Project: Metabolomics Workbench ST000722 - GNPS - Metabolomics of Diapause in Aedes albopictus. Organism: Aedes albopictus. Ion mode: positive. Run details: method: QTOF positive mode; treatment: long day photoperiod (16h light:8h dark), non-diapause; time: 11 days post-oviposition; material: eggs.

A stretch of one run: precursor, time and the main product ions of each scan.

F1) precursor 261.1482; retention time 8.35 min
> 60 % | 98.976 / 159.034
25–60 % | 140.000 / 141.006 / 159.986 / 201.026
5–25 % | 55.058 / 140.015 / 201.060

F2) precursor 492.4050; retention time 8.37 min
> 60 % | 102.128 / 492.408
5–25 % | 391.280 / 475.309
≤ 5 % | 60.084 / 101.108 / 149.023 / 363.176 / 397.063

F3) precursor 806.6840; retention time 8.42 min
> 60 % | 806.676
25–60 % | 547.470
5–25 % | 519.439 / 535.439 / 563.470 / 771.649
≤ 5 % | 311.260 / 413.266 / 414.264 / 493.418 / 507.397 / 517.424 / 521.459 / 533.422 / 545.454 / 548.482 / 561.438 / 573.472 / 575.499 / 575.529 / 589.489 / 623.504 / 681.309 / 746.582 / 747.506 / 753.637 / 753.658 / 789.655

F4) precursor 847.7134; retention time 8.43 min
> 60 % | 576.508
25–60 % | 548.475 / 575.504 / 760.611
5–25 % | 547.470 / 550.497 / 574.498 / 619.605 / 830.733
≤ 5 % | 59.062 / 549.498 / 573.483 / 602.507 / 789.614 / 812.703 / 830.689

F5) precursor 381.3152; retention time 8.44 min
> 60 % | 102.127
25–60 % | 103.131
5–25 % | 121.098 / 145.106 / 149.025 / 150.026 / 157.094 / 209.133 / 231.199 / 251.178 / 265.248 / 268.183 / 353.325 / 363.312 / 366.295
≤ 5 % | 60.082 / 61.090 / 81.071 / 95.084 / 107.085 / 135.113 / 163.151 / 193.193 / 211.156 / 271.227 / 271.253 / 280.158 / 364.324

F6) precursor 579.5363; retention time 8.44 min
> 60 % | 301.141 / 579.533

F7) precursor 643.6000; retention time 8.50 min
> 60 % | 608.557
25–60 % | 370.303 / 384.321 / 538.494
5–25 % | 312.264 / 313.269 / 340.292 / 342.304 / 343.312 / 355.284 / 356.287 / 369.300 / 371.347 / 383.314 / 397.332 / 398.335 / 510.457 / 607.552
≤ 5 % | 311.273 / 341.288 / 341.305 / 344.320 / 372.339 / 425.370 / 426.379 / 496.444 / 626.557 / 626.594

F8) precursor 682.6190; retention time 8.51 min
> 60 % | 665.459
25–60 % | 381.301 / 382.302 / 383.308 / 577.511 / 605.543
5–25 % | 59.062 / 380.290 / 384.320 / 385.327 / 407.317 / 408.320 / 409.325 / 410.339 / 411.336 / 496.266 / 497.271 / 552.335 / 553.335 / 576.510 / 608.406 / 609.402 / 665.564
≤ 5 % | 369.350 / 379.283 / 437.354 / 575.500 / 604.540

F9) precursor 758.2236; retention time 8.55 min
> 60 % | 758.224
5–25 % | 281.051 / 341.019 / 355.071 / 415.037 / 429.090 / 503.109
≤ 5 % | 147.065 / 184.073 / 207.031 / 221.084 / 267.000 / 295.104 / 326.966 / 369.124 / 400.986 / 475.003 / 741.197 / 755.813

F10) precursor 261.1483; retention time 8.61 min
> 60 % | 98.973 / 261.146
25–60 % | 140.002 / 141.006 / 160.038 / 201.027
5–25 % | 99.980 / 99.987 / 158.991 / 159.995 / 200.936 / 201.073

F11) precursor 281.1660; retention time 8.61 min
> 60 % | 150.027 / 151.027
25–60 % | 149.022 / 281.164
5–25 % | 205.085 / 206.087 / 207.093
≤ 5 % | 121.030 / 122.032

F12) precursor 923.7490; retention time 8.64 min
> 60 % | 923.748
≤ 5 % | 59.062 / 578.525 / 616.495 / 621.467 / 645.532 / 645.560 / 645.609 / 649.495 / 748.604 / 838.648 / 838.675 / 865.682 / 906.716 / 906.808 / 906.881 / 920.786

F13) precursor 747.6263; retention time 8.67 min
> 60 % | 747.617
5–25 % | 606.550 / 730.646
≤ 5 % | 59.062 / 184.074 / 375.255 / 376.251 / 376.263 / 393.269 / 394.272 / 469.331 / 605.546 / 646.599 / 687.524 / 729.598

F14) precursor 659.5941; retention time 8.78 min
> 60 % | 659.585
5–25 % | 383.315 / 384.317 / 385.322 / 386.323 / 553.510 / 554.515
≤ 5 % | 239.233 / 240.242 / 355.280 / 356.286 / 357.284 / 358.294 / 412.355 / 413.360 / 414.353 / 442.398 / 500.477 / 524.469 / 525.496 / 526.481 / 551.490 / 551.519 / 552.515 / 641.462 / 641.559 / 642.478

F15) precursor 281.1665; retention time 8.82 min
> 60 % | 150.026 / 151.028
25–60 % | 149.022 / 281.162
5–25 % | 205.081 / 206.088 / 207.091
≤ 5 % | 121.029 / 122.031 / 123.034

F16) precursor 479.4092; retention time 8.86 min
> 60 % | 88.113
25–60 % | 89.116

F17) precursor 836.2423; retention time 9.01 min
> 60 % | 836.239
5–25 % | 357.065 / 547.468 / 549.491 / 562.451 / 563.472 / 564.466
≤ 5 % | 221.082 / 283.044 / 355.069 / 356.071 / 358.070 / 545.453 / 546.459 / 548.468 / 550.488 / 551.526 / 563.450 / 565.490 / 575.498 / 575.526 / 577.516 / 591.507 / 800.686 / 801.699 / 818.693 / 819.692 / 819.717

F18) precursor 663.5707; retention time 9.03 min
> 60 % | 381.314 / 495.266 / 551.326 / 607.394 / 663.575
5–25 % | 173.096 / 383.144 / 439.205 / 628.617
≤ 5 % | 175.111 / 380.110 / 627.636 / 628.661 / 661.347

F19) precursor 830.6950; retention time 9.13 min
> 60 % | 830.703
5–25 % | 547.470 / 573.487 / 575.502
≤ 5 % | 88.112 / 311.259 / 519.442 / 545.449 / 559.433 / 571.473 / 574.492 / 689.647 / 777.754 / 795.656 / 812.717 / 813.658 / 813.774

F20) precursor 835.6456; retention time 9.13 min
> 60 % | 548.474 / 550.490 / 562.456 / 564.468 / 818.698
25–60 % | 547.472 / 549.489 / 561.447 / 563.463 / 576.507
5–25 % | 311.257 / 519.452 / 520.438 / 521.449 / 522.459 / 535.442 / 536.436 / 545.455 / 546.467 / 563.323 / 575.501 / 577.517 / 578.518 / 590.474 / 591.500 / 592.514 / 753.607 / 800.694

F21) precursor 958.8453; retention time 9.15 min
> 60 % | 663.451
25–60 % | 680.480 / 871.702
5–25 % | 88.112 / 301.142 / 551.322 / 575.500 / 607.403 / 680.616 / 687.328 / 821.478 / 851.540 / 870.702 / 882.752 / 923.780 / 941.766
≤ 5 % | 59.063 / 641.433 / 659.289 / 797.629 / 851.498 / 881.567 / 895.735 / 898.662 / 940.851 / 941.708 / 955.706

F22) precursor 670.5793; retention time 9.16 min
> 60 % | 365.320 / 670.578
5–25 % | 381.315 / 653.554
≤ 5 % | 157.100 / 353.318 / 363.308 / 399.327

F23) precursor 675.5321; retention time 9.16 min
> 60 % | 640.629
25–60 % | 360.351
5–25 % | 675.537
≤ 5 % | 658.642

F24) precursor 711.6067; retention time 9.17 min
> 60 % | 412.349 / 438.366 / 494.428 / 578.522
25–60 % | 411.345 / 437.360 / 439.376 / 440.380 / 466.395 / 468.413 / 493.423 / 522.458 / 550.491
5–25 % | 465.391 / 467.409 / 521.456 / 524.478 / 549.487 / 577.521 / 694.604
≤ 5 % | 59.062 / 183.172 / 410.335 / 496.444 / 523.469 / 709.363

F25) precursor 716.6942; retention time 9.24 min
> 60 % | 716.694
5–25 % | 59.063 / 575.505
≤ 5 % | 433.329 / 434.328 / 578.535 / 600.504 / 601.523 / 628.532 / 639.634 / 699.596 / 714.336 / 714.399

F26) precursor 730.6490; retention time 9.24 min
> 60 % | 184.073 / 730.651
25–60 % | 589.553
5–25 % | 713.631
≤ 5 % | 125.000 / 149.132 / 477.436 / 494.317 / 577.527 / 713.601 / 728.180 / 728.231

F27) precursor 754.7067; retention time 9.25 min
> 60 % | 754.697
25–60 % | 206.190 / 500.486
5–25 % | 88.113 / 613.558 / 681.614
≤ 5 % | 184.072 / 336.327 / 399.386 / 499.379 / 500.377 / 520.432 / 528.405 / 549.487 / 570.464 / 571.453 / 571.481 / 571.532 / 613.579 / 626.521 / 695.471 / 695.526 / 719.703 / 736.692 / 737.686 / 737.703 / 737.752

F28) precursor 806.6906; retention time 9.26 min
> 60 % | 549.488 / 806.689
25–60 % | 547.473
≤ 5 % | 521.456 / 533.417 / 535.434 / 789.661

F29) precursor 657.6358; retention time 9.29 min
> 60 % | 639.623
5–25 % | 359.344 / 639.661 / 641.635
≤ 5 % | 218.209 / 309.252 / 383.328 / 384.320 / 411.355 / 440.383 / 592.378 / 622.432 / 640.434

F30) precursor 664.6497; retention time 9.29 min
> 60 % | 664.651
5–25 % | 495.271 / 496.272 / 552.335 / 608.397
≤ 5 % | 328.091 / 381.320 / 383.136 / 384.142 / 439.202 / 439.221 / 440.209 / 549.483 / 551.329 / 607.383 / 629.542 / 646.645 / 647.557 / 647.597 / 647.666 / 662.338

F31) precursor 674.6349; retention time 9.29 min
> 60 % | 639.622
5–25 % | 359.346
≤ 5 % | 657.633

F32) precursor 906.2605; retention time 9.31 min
> 60 % | 906.262
5–25 % | 281.051 / 341.017 / 355.071 / 429.089
≤ 5 % | 147.065 / 207.032 / 221.083 / 266.999 / 295.104 / 369.125 / 400.983 / 415.035 / 489.055 / 503.104 / 577.130 / 651.147 / 889.244 / 903.374

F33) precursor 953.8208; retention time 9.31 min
> 60 % | 640.631 / 675.663
25–60 % | 279.158
5–25 % | 205.086 / 360.346 / 576.509 / 658.661 / 767.618 / 936.770
≤ 5 % | 149.019 / 209.084 / 279.181 / 575.511 / 576.484 / 639.609 / 654.510 / 664.549 / 682.547 / 846.544 / 868.650 / 868.709 / 876.618 / 893.595 / 895.742

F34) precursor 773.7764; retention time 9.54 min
> 60 % | 519.439
25–60 % | 547.469 / 737.758 / 755.764 / 773.773
5–25 % | 719.743 / 755.649 / 756.772
≤ 5 % | 184.072 / 237.219 / 283.231 / 311.260 / 517.430 / 573.483 / 641.670

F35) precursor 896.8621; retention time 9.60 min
> 60 % | 896.849
25–60 % | 614.601 / 795.652
5–25 % | 579.529 / 632.611 / 878.845
≤ 5 % | 308.294 / 575.508 / 577.520 / 578.513 / 578.538 / 604.536 / 605.544 / 615.588 / 861.784 / 879.791 / 893.939

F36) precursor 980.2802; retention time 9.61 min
> 60 % | 980.281
5–25 % | 281.052 / 355.071 / 429.090 / 503.108
≤ 5 % | 147.065 / 207.032 / 221.084 / 266.999 / 295.104 / 341.019 / 369.123 / 415.035 / 963.255

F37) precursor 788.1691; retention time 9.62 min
> 60 % | 184.073 / 547.474
25–60 % | 517.423 / 603.525 / 752.750
5–25 % | 185.076 / 186.081 / 313.260 / 321.203 / 415.316 / 433.339 / 451.336 / 452.337 / 491.404 / 515.405 / 519.441 / 545.449 / 545.473 / 549.484 / 549.504 / 575.507 / 603.545 / 646.657 / 770.772 / 770.783 / 771.645 / 771.756

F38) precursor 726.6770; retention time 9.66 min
> 60 % | 425.363 / 439.377 / 453.392 / 593.553
25–60 % | 467.410 / 537.492 / 565.517 / 579.533 / 691.657
5–25 % | 341.292 / 411.348 / 481.429 / 495.442 / 509.454 / 523.471 / 551.498 / 691.629 / 709.648
≤ 5 % | 88.113 / 95.087 / 426.393 / 427.405 / 454.434 / 455.450 / 607.573 / 621.610 / 709.689 / 724.358

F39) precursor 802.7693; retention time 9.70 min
> 60 % | 784.756
25–60 % | 802.761
5–25 % | 208.205 / 502.501 / 530.528 / 766.786
≤ 5 % | 364.358 / 531.440 / 547.470 / 549.495 / 561.483 / 573.486 / 575.503

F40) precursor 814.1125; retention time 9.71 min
> 60 % | 547.470 / 573.509 / 575.495 / 796.741
25–60 % | 184.073 / 493.430 / 515.403 / 577.514 / 777.758 / 778.789 / 797.676
5–25 % | 83.082 / 88.111 / 541.462 / 543.461 / 549.482 / 797.659

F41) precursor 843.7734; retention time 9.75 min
> 60 % | 548.475 / 571.472 / 572.475 / 826.700
25–60 % | 546.460 / 547.472 / 600.507 / 602.523
5–25 % | 243.211 / 261.221 / 262.225 / 311.258 / 312.262 / 543.441 / 544.445 / 545.457 / 573.487 / 574.491 / 575.504 / 576.507 / 599.504 / 601.519 / 808.691 / 841.034
≤ 5 % | 237.221 / 244.214 / 337.273 / 339.288

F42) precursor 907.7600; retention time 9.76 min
> 60 % | 907.753
5–25 % | 822.663 / 847.653 / 849.690
≤ 5 % | 59.063 / 88.113 / 429.092 / 430.085 / 547.481 / 548.480 / 549.488 / 550.494 / 571.474 / 575.511 / 576.504 / 577.519 / 578.519 / 603.543 / 604.535 / 606.560 / 634.556 / 636.547 / 636.579 / 825.773 / 871.656 / 890.732 / 898.716 / 904.882

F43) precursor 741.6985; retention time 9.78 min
> 60 % | 468.412 / 552.504
25–60 % | 440.382 / 467.410 / 496.445 / 524.479 / 580.540
5–25 % | 439.378 / 495.441 / 523.474 / 551.504 / 579.534
≤ 5 % | 608.570

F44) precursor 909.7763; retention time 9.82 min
> 60 % | 909.766
5–25 % | 824.682
≤ 5 % | 59.062 / 547.473 / 549.491 / 550.499 / 575.503 / 578.524 / 590.533 / 604.554 / 808.705 / 823.665 / 827.686 / 849.620 / 865.732 / 874.809 / 892.747 / 892.789

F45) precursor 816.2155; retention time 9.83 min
> 60 % | 575.503
25–60 % | 517.429 / 543.445 / 545.463 / 549.485 / 573.489
5–25 % | 184.071 / 311.260 / 339.290 / 495.434 / 519.437 / 547.469 / 577.524 / 603.533 / 762.783 / 780.774 / 798.773 / 799.670
≤ 5 % | 207.171 / 337.284 / 521.449 / 521.466 / 545.433 / 549.538 / 571.474 / 577.550 / 599.502 / 814.067

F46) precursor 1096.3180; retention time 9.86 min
> 60 % | 1096.327
25–60 % | 818.731
5–25 % | 547.445 / 547.474 / 576.500 / 604.528 / 818.699
≤ 5 % | 59.064 / 279.088 / 279.105 / 550.491 / 575.472 / 575.509 / 577.531 / 818.781 / 823.719 / 1079.779

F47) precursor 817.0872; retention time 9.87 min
> 60 % | 575.504
25–60 % | 519.437 / 543.440 / 545.459 / 547.471 / 549.482 / 573.494 / 577.521
5–25 % | 311.256 / 517.413 / 517.435 / 545.422 / 546.458 / 549.510 / 571.464 / 574.499 / 576.510 / 599.508 / 763.756 / 763.780 / 781.774 / 781.795 / 799.615 / 799.688 / 799.792 / 801.696
≤ 5 % | 184.076 / 520.452

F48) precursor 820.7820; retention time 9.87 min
> 60 % | 548.475 / 549.477
25–60 % | 547.471 / 576.507 / 577.510
5–25 % | 519.442 / 520.445 / 521.449 / 522.460 / 523.464 / 575.501 / 803.705
≤ 5 % | 237.221 / 238.225 / 311.258 / 312.262 / 546.460 / 574.492 / 603.525 / 785.693 / 818.118

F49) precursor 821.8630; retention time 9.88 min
> 60 % | 548.476 / 549.478 / 550.481
5–25 % | 520.445 / 521.448 / 522.453 / 547.472 / 576.506 / 577.511 / 578.513 / 804.710
≤ 5 % | 237.221 / 238.224 / 519.441 / 523.463 / 524.466 / 575.498 / 819.118

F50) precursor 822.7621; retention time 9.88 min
> 60 % | 549.479 / 550.483 / 551.486
25–60 % | 548.476
5–25 % | 521.447 / 522.449 / 523.455 / 547.473 / 576.504 / 577.510 / 578.513 / 579.517 / 805.713
≤ 5 % | 520.443 / 524.464

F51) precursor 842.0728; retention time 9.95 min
> 60 % | 521.453 / 569.462 / 571.474
25–60 % | 285.216 / 545.445 / 547.475 / 577.509 / 601.517 / 700.719 / 824.727 / 825.669
5–25 % | 203.177 / 269.227 / 287.238 / 311.260 / 313.263 / 523.466 / 543.441 / 545.467 / 549.472 / 549.489 / 575.480 / 575.513 / 599.485 / 599.521 / 601.543 / 603.547 / 823.812
